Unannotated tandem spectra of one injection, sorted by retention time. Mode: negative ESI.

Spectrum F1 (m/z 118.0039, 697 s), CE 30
66.0086  100
118.0041  18

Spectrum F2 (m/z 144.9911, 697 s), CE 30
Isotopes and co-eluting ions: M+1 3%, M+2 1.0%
62.9875  4
65.9973  16
66.0086  18
79.9562  8
80.9946  100
90.0089  8
94.0037  17
115.9199  14
132.0070  7
144.9913  7

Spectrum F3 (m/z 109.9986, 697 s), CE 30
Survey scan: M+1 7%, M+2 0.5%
64.0053  1
65.9975  5
66.0084  1
90.0311  1
99.9248  8
109.9987  100

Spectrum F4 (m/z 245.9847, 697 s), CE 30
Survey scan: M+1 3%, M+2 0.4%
61.9872  100

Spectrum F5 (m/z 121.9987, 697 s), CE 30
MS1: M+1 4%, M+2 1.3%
61.9870  88
64.0055  23
65.9973  18
79.9561  62
90.0088  14
96.0194  100
121.9990  61

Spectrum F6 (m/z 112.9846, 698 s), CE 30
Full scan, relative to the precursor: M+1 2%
68.9946  100

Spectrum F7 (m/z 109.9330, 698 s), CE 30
64.0054  9
65.9975  58
66.0084  18
99.9248  100
103.1218  7
109.9330  18

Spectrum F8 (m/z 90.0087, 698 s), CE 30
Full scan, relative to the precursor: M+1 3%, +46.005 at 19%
90.0087  100

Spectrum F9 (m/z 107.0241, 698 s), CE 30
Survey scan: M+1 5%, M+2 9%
65.0133  100
107.0240  42

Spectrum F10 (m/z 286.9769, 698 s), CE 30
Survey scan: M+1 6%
95.8796  6
108.9897  31
139.0703  7
147.8294  7
164.9837  11
182.0037  8
286.9775  100

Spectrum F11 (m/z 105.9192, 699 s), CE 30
65.0133  22
73.0318  1
105.9192  100

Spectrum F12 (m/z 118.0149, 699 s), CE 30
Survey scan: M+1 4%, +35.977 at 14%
66.0086  100
118.0152  64

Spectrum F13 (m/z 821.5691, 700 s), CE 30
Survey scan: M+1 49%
61.9872  100
281.2493  6

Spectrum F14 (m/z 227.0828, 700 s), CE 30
57.0743  3
61.9871  5
83.0229  3
84.9114  3
146.9059  4
148.0259  3
164.9727  5
200.9479  3
227.0829  100

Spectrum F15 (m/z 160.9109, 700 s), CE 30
66.0086  63
90.0087  14
115.9199  53
116.9200  5
117.9182  5
118.0151  100
160.9110  19

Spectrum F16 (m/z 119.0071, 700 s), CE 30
61.9871  42
66.0085  100
67.0058  31
67.0119  54
101.9232  6

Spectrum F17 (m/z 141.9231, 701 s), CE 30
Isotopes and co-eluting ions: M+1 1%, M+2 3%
99.9248  100
100.9249  7
109.9331  20
141.9231  6

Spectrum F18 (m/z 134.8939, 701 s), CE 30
65.0133  1
80.9641  1
87.9993  1
90.0087  1
99.9248  2
105.9596  1
134.8940  100

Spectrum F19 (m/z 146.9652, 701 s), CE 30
57.9744  5
61.9872  100

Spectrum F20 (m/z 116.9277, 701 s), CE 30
66.0086  97
90.0087  15
99.9248  29
116.9277  100

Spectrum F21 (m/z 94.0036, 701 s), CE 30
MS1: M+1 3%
56.0639  3
64.0055  5
65.0133  5
65.9973  15
66.0086  39
67.0007  7
79.9562  8
94.0036  100

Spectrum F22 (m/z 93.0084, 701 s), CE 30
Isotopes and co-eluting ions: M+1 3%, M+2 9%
65.0133  40
65.9974  100
93.0084  74

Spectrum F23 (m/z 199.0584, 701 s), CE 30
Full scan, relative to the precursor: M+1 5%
57.9744  13
61.9872  100
118.0040  18
164.9833  4

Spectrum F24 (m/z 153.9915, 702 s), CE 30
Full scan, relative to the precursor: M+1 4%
85.0032  7
87.9994  100
127.0253  8
153.9917  65

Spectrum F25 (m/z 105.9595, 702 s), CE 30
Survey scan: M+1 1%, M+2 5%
65.0133  11
68.4264  1
79.8319  1
105.9595  100

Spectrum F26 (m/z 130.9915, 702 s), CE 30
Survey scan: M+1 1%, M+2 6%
61.9871  100
65.9972  5

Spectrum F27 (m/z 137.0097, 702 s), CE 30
58.0283  14
65.0130  15
65.9973  88
66.0085  79
70.9926  19
77.9643  64
79.9563  16
80.9640  11
95.9750  12
99.9246  54
109.0034  100
109.9986  86
137.0097  71

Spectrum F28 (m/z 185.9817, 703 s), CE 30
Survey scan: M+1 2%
66.0085  28
90.0088  100
91.0120  10
118.0152  34
137.0841  5
164.9815  8
176.0045  6
185.9820  6

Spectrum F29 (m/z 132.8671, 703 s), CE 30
65.9973  20
68.9946  69
77.0133  23
90.0087  28
97.9304  5
104.1257  4
106.0039  7
112.9847  17
115.9198  44
125.8485  5
132.8671  100

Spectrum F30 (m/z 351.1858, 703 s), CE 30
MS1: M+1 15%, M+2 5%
96.9590  100
164.9238  9
164.9792  11
219.9696  6
222.0738  6
351.1861  47

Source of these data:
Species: Homo sapiens
Mass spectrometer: Thermo Q Exactive Orbitrap
Preparation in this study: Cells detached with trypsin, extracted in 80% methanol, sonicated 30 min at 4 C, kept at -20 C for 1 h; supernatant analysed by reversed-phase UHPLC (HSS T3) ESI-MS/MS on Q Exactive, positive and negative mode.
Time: 24 h
Strain: 5637 bladder cancer cell line
Material: cultured cells
Method: negative mode, reversed phase
Sample: sample source: T24 cells
Study: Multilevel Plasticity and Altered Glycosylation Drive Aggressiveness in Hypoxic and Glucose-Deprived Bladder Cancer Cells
